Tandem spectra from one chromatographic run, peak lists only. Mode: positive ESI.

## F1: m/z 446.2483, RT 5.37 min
255.0541	862
254.0504	6567
236.0400	275
211.0252	1041
210.0211	10000
192.0454	371
192.0086	572
190.0300	336
182.0241	642
165.0151	499
164.0114	6211
136.0141	427
102.0254	246
81.0374	248

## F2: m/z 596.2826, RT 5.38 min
596.2834	475
554.2971	334
553.2939	1744
552.2913	4783
492.2693	393
468.2021	533
467.1996	1731
332.1811	679
331.1779	2529
319.0292	263
310.1299	304
301.0193	511
289.0751	381
288.0709	2625
282.0675	275
281.0627	1992
280.0315	1313
264.0351	1652
262.0200	725
246.0233	382
245.0809	1368
244.0784	10000
244.0077	1368
231.0697	365
220.0421	1304
218.0267	425
217.1015	576
216.0097	482
208.0506	357
176.0495	421
149.0332	484
147.0923	240
135.0914	472
130.0238	432
121.0739	327
109.0729	266

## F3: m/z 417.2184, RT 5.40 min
417.2177	10000
358.1964	904
357.1938	4634
297.1705	230
291.1391	167
231.1201	138
225.1438	146
223.0644	132
222.0598	465
201.1443	234
187.1250	133
178.0294	153
177.1056	334
173.1110	125
173.0741	138
159.0929	394
154.9863	201
149.1074	160
147.0935	133
145.0770	312
141.0647	159
136.0947	145
135.0927	619
135.0568	129
133.0762	653
131.0595	191
121.0741	149
120.0650	149
119.0572	199
109.0716	173
109.0348	131
107.0568	251
105.0405	275
95.0565	302
93.0400	267
81.0373	174

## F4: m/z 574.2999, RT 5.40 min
528.2850	891
382.1217	312
381.1219	953
339.1707	330
336.0902	504
277.0125	276
267.0903	1697
266.0880	10000
266.0513	554
259.2258	640
252.0705	494
222.0960	269
221.0259	383
220.0790	2668
220.0417	262
206.0619	701
203.1614	419
197.0236	557
189.1432	253
185.0792	261
177.1418	739
164.0135	483
163.1245	276
161.1091	349
152.0089	274
149.1080	905
147.0926	260
137.1067	269
135.0909	398
133.0759	683
123.0893	411
121.0751	481
109.0712	554
107.0571	369
95.0544	277
93.0386	253

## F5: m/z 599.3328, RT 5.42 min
283.0701	359
282.0643	1073
281.0630	8198
264.0352	2075
244.0780	903
244.0086	356
237.0712	1721
223.0254	986
222.0220	8774
220.0432	1439
218.0282	490
189.1439	471
179.0317	866
178.0287	10000
176.0485	491
176.0132	1754
166.0275	1015
154.0269	380
152.0099	376
151.0141	343
150.0322	406
149.1081	341
147.0937	507
145.0359	558
135.0907	1065
133.0759	422
130.0242	1541
127.0232	349
123.0887	485
119.0584	476
109.0727	472
107.0567	824
105.0408	396
95.0559	416
93.0396	616
86.0287	1062

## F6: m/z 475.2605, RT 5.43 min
475.2609	10000
416.2372	1394
415.2357	4253
403.2007	2184
359.2110	1736
343.1798	1410
282.0803	1644
282.0484	2356
281.0632	3745
280.0678	2229
266.0884	1170
265.0347	728
264.0362	5137
247.0042	832
246.0243	825
236.0378	1108
234.0583	900
224.0376	4761
222.0593	767
222.0232	897
220.0438	5420
218.0274	2607
191.1590	2487
179.0313	734
178.0290	2729
176.0483	2054
176.0126	1219
174.0327	1420
149.1083	734
135.0926	1417
133.0759	884
130.0235	1404
109.0736	1151
95.0548	797
93.0395	803
86.0283	728

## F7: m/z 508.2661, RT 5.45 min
318.0758	281
317.0730	1716
316.0695	10000
211.0247	598
210.0212	6338
192.0083	257
165.0320	1371
164.0118	1818
152.0105	560
147.0196	511
123.0168	529
108.0240	370
107.0203	4692
81.0373	216

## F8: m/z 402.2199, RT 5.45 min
211.0243	1080
210.0210	10000
182.0243	815
166.0273	389
165.0152	639
164.0116	6616
136.0137	680
95.0552	212
81.0377	279

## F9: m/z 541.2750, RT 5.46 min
541.2777	3877
539.3731	597
539.2823	514
496.2955	603
482.2855	1022
481.2486	633
466.2590	2805
465.2560	9341
406.2334	1190
405.2329	5083
341.2331	1316
284.0472	587
283.0516	1921
282.0468	10000
266.0535	777
265.0386	728
264.0346	2656
257.2100	532
247.0047	725
243.1986	490
236.0369	979
223.0045	2368
222.0574	2111
220.0425	2825
219.0090	581
218.0272	1373
201.1471	477
176.0131	499
174.0309	520
147.0940	964
135.0921	1542
121.0738	480
119.0580	771
109.0734	526
107.0571	1202
93.0397	737

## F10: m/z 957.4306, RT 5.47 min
957.4271	2766
955.4149	10000
938.4211	244
937.4044	626
924.3947	287
923.3929	633
897.4043	200
896.3915	225
895.3970	623
648.2148	619
647.2089	1261
587.1876	256
331.1778	324

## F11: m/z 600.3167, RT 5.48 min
283.0506	1396
282.0475	10000
281.0632	354
266.0497	346
265.0388	437
264.0359	3369
236.0385	939
221.0464	339
220.0428	3074
218.0272	1788
203.1602	213
192.0461	222
176.0133	484
174.0330	969
153.0175	232
152.0106	217
147.0929	277
135.0911	453
133.0751	266
121.0744	209
109.0725	211
107.0567	258
95.0548	213
93.0402	325

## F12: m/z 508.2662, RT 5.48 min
357.1930	280
339.1854	241
323.1920	208
318.0809	316
317.0725	1783
316.0701	10000
254.0794	327
246.0683	246
211.0248	887
210.0213	7271
192.0119	667
191.1595	568
182.0225	252
166.0325	216
165.0320	1229
164.0120	2656
152.0102	539
149.1084	238
147.0187	495
123.0165	458
121.0731	209
108.0236	511
107.0204	5122
95.0553	317

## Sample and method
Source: Chroogomphus ochraceus
Instrument: impact HD
Study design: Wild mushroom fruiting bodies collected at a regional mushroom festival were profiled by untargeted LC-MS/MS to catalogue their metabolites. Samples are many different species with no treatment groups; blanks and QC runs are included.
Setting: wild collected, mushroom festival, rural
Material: mushroom fruiting body tissue
Extract: methanol
Dataset: Mount Pisgah Mushrooms 2019 Samples
Tags: Mushrooms, Mount Pisgah
MassIVE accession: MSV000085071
